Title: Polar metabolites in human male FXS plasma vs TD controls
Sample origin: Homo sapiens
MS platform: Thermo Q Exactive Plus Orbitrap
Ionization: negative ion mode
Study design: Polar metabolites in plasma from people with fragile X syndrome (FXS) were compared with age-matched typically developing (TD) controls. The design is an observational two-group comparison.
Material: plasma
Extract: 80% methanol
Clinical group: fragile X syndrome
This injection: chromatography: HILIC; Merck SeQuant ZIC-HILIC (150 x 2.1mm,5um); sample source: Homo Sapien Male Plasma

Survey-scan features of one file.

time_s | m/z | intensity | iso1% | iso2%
437 | 299.820 | 6.7e4 | - | -
437 | 221.842 | 8.7e4 | - | -
438 | 330.862 | 5.8e5 | 19 | 98
438 | 253.884 | 1.7e5 | - | -
438 | 230.969 | 1.6e5 | - | -
439 | 258.733 | 3.6e5 | - | -
439 | 256.735 | 1.2e5 | - | -
439 | 277.002 | 6.5e4 | - | -
440 | 260.730 | 4.2e5 | 11 | 67
440 | 220.776 | 2.1e5 | - | -
440 | 255.881 | 1.9e5 | - | -
440 | 74.992 | 1.3e5 | - | -
440 | 408.839 | 1.2e5 | 26 | 102
440 | 304.680 | 1.2e5 | - | -
440 | 264.726 | 1.2e5 | - | -
440 | 306.678 | 1.1e5 | - | -
440 | 302.683 | 1.0e5 | - | -
440 | 166.997 | 9.1e4 | - | -
440 | 154.050 | 6.8e4 | - | -
440 | 224.979 | 2.4e5 | - | -
440 | 226.976 | 9.7e4 | - | -
440 | 270.927 | 7.8e4 | - | -
441 | 159.067 | 7.1e5 | - | -
441 | 82.040 | 5.4e5 | - | -
441 | 110.035 | 4.8e5 | - | -
441 | 189.077 | 4.8e5 | - | -
441 | 108.019 | 4.6e5 | - | -
441 | 172.062 | 4.2e5 | - | -
441 | 187.062 | 4.1e5 | - | -
441 | 95.024 | 3.9e5 | - | -
441 | 119.024 | 3.2e5 | - | -
441 | 160.051 | 3.1e5 | - | -
441 | 116.024 | 2.8e5 | - | -
441 | 166.061 | 2.8e5 | - | -
441 | 138.066 | 2.7e5 | - | -
441 | 158.046 | 2.5e5 | - | -
441 | 190.073 | 2.3e5 | - | -
441 | 212.094 | 2.0e5 | - | -
441 | 161.082 | 2.0e5 | - | -
441 | 188.057 | 2.0e5 | - | -
441 | 132.019 | 1.9e5 | - | -
441 | 111.055 | 1.8e5 | - | -
441 | 165.077 | 1.7e5 | - | -
441 | 228.971 | 1.7e5 | - | -
441 | 211.073 | 1.6e5 | - | -
441 | 178.061 | 1.6e5 | - | -
441 | 167.043 | 1.4e5 | - | -
441 | 147.029 | 1.4e5 | - | -
441 | 94.976 | 1.4e5 | - | -
441 | 204.088 | 1.4e5 | - | -
441 | 176.057 | 1.4e5 | - | -
441 | 203.056 | 1.3e5 | - | -
441 | 230.104 | 1.2e5 | - | -
441 | 217.072 | 1.1e5 | - | -
441 | 256.879 | 1.1e5 | - | -
441 | 193.815 | 1.1e5 | - | -
441 | 244.084 | 1.0e5 | - | -
441 | 149.035 | 9.9e4 | - | -
441 | 178.814 | 9.7e4 | - | -
441 | 248.060 | 9.3e4 | - | -
441 | 167.057 | 9.2e4 | - | -
441 | 218.068 | 8.7e4 | - | -
441 | 268.929 | 8.1e4 | - | -
441 | 240.979 | 7.6e4 | - | -
441 | 176.816 | 7.5e4 | - | -
441 | 227.069 | 7.4e4 | - | -
441 | 271.095 | 6.6e4 | - | -
443 | 167.014 | 6.2e5 | - | -
443 | 169.024 | 4.8e5 | - | -
443 | 150.048 | 3.9e5 | - | -
443 | 260.980 | 2.5e5 | - | -
443 | 156.056 | 1.8e5 | - | -
443 | 201.801 | 1.7e5 | - | -
443 | 185.021 | 1.2e5 | - | -
443 | 213.078 | 8.3e4 | - | -
443 | 174.040 | 6.7e4 | - | -
443 | 262.941 | 6.5e4 | - | -
444 | 167.014 | 5.6e5 | - | -
444 | 167.028 | 5.5e5 | - | -
444 | 253.019 | 4.5e5 | 4 | -
444 | 260.998 | 4.4e5 | - | -
444 | 293.176 | 4.1e5 | - | -
444 | 214.073 | 2.1e5 | - | -
444 | 258.982 | 2.1e5 | - | -
444 | 239.003 | 2.1e5 | - | -
444 | 167.089 | 1.9e5 | - | -
444 | 163.024 | 1.7e5 | - | -
444 | 252.023 | 1.4e5 | - | -
444 | 242.104 | 1.4e5 | - | -
444 | 328.169 | 1.4e5 | 19 | 30
444 | 203.093 | 1.4e5 | - | -
444 | 239.105 | 1.3e5 | - | -
444 | 119.060 | 1.3e5 | - | -
444 | 173.008 | 1.2e5 | - | -
444 | 257.939 | 1.2e5 | - | -
444 | 167.035 | 1.1e5 | - | -
444 | 175.827 | 9.7e4 | - | -
444 | 329.153 | 7.6e4 | - | -
444 | 299.125 | 7.5e4 | - | -
444 | 171.830 | 6.9e4 | - | -
444 | 226.109 | 6.8e4 | - | -
444 | 221.104 | 6.5e4 | - | -
445 | 75.007 | 7.7e5 | - | -
445 | 182.824 | 4.2e5 | - | -
445 | 262.996 | 3.7e5 | - | -
445 | 177.040 | 2.1e5 | - | -
445 | 136.890 | 2.0e5 | - | -
445 | 167.030 | 1.9e5 | - | -
445 | 180.826 | 1.8e5 | - | -
445 | 166.953 | 1.0e5 | - | -
445 | 230.904 | 9.4e4 | - | -
445 | 316.981 | 8.7e4 | - | -
445 | 137.939 | 8.6e4 | - | -
445 | 140.045 | 8.1e4 | - | -
445 | 228.064 | 6.9e4 | - | -
447 | 134.894 | 6.8e5 | - | -
447 | 165.836 | 5.2e5 | - | -
447 | 184.822 | 1.9e5 | - | -
447 | 140.871 | 1.6e5 | - | -
447 | 174.838 | 1.4e5 | - | -
447 | 379.082 | 1.2e5 | - | -
447 | 171.077 | 9.2e4 | - | -
447 | 156.943 | 6.7e4 | - | -
447 | 335.902 | 1.9e5 | - | -
448 | 162.842 | 6.7e5 | - | -
448 | 138.874 | 6.6e5 | - | -
448 | 164.839 | 6.4e5 | - | -
448 | 136.876 | 5.6e5 | - | -
448 | 163.839 | 5.5e5 | - | -
448 | 246.057 | 5.3e5 | - | -
448 | 212.928 | 3.0e5 | - | -
448 | 166.834 | 2.6e5 | - | -
448 | 133.886 | 1.9e5 | - | -
448 | 157.036 | 1.9e5 | - | -
448 | 290.906 | 1.6e5 | - | -
448 | 167.834 | 1.3e5 | - | -
448 | 197.957 | 1.2e5 | - | -
448 | 278.929 | 1.2e5 | - | -
448 | 168.832 | 1.2e5 | - | -
448 | 217.057 | 1.0e5 | - | -
448 | 221.049 | 9.8e4 | - | -
448 | 159.844 | 9.6e4 | - | -
448 | 335.982 | 9.1e4 | - | -
448 | 150.041 | 8.8e4 | - | -
448 | 155.946 | 8.5e4 | - | -
448 | 275.047 | 7.1e4 | - | -
449 | 336.899 | 7.1e5 | 22 | 17
449 | 277.931 | 1.6e5 | 15 | -
449 | 315.905 | 1.1e5 | - | -
449 | 247.040 | 1.0e5 | - | -
449 | 252.942 | 1.0e5 | - | -
450 | 198.954 | 5.2e5 | - | -
450 | 144.869 | 4.4e5 | - | -
450 | 311.912 | 3.6e5 | - | -
450 | 134.882 | 3.3e5 | - | -
450 | 377.086 | 3.2e5 | 21 | -
450 | 189.087 | 2.9e5 | - | -
450 | 96.921 | 2.9e5 | - | -
450 | 275.935 | 2.0e5 | - | -
450 | 248.054 | 2.0e5 | - | -
450 | 207.068 | 2.0e5 | - | -
450 | 311.902 | 1.6e5 | - | -
450 | 78.958 | 1.3e5 | - | -
450 | 227.104 | 1.2e5 | - | -
450 | 234.929 | 1.2e5 | - | -
450 | 510.876 | 1.1e5 | - | -
450 | 365.889 | 1.1e5 | - | -
450 | 287.042 | 1.0e5 | - | -
450 | 267.100 | 9.6e4 | - | -
450 | 253.084 | 9.2e4 | - | -
450 | 110.925 | 8.3e4 | - | -
450 | 212.935 | 7.7e4 | - | -
450 | 199.953 | 6.7e4 | - | -
450 | 249.089 | 6.7e4 | - | -
450 | 144.029 | 6.5e4 | - | -
450 | 346.891 | 2.7e5 | 14 | 43
450 | 260.918 | 1.4e5 | - | -
450 | 286.046 | 1.4e5 | - | -
451 | 146.866 | 5.3e5 | - | -
451 | 234.921 | 5.1e5 | - | -
451 | 257.925 | 4.0e5 | - | -
451 | 329.923 | 3.2e5 | - | -
451 | 215.067 | 2.7e5 | - | -
451 | 370.869 | 2.7e5 | 22 | 15
451 | 259.921 | 2.5e5 | 10 | -
451 | 366.886 | 2.4e5 | 31 | 11
451 | 145.061 | 2.2e5 | - | -
451 | 197.022 | 1.9e5 | - | -
451 | 257.036 | 1.9e5 | 7 | -
451 | 196.064 | 1.8e5 | - | -
451 | 148.863 | 1.7e5 | - | -
451 | 346.879 | 1.3e5 | 13 | 37
451 | 152.883 | 1.2e5 | - | -
451 | 268.801 | 1.1e5 | - | -
451 | 161.841 | 1.1e5 | - | -
451 | 293.891 | 1.1e5 | - | -
451 | 150.886 | 1.1e5 | - | -
451 | 312.900 | 8.6e4 | - | -
451 | 199.019 | 7.8e4 | - | -
451 | 316.902 | 7.7e4 | - | -
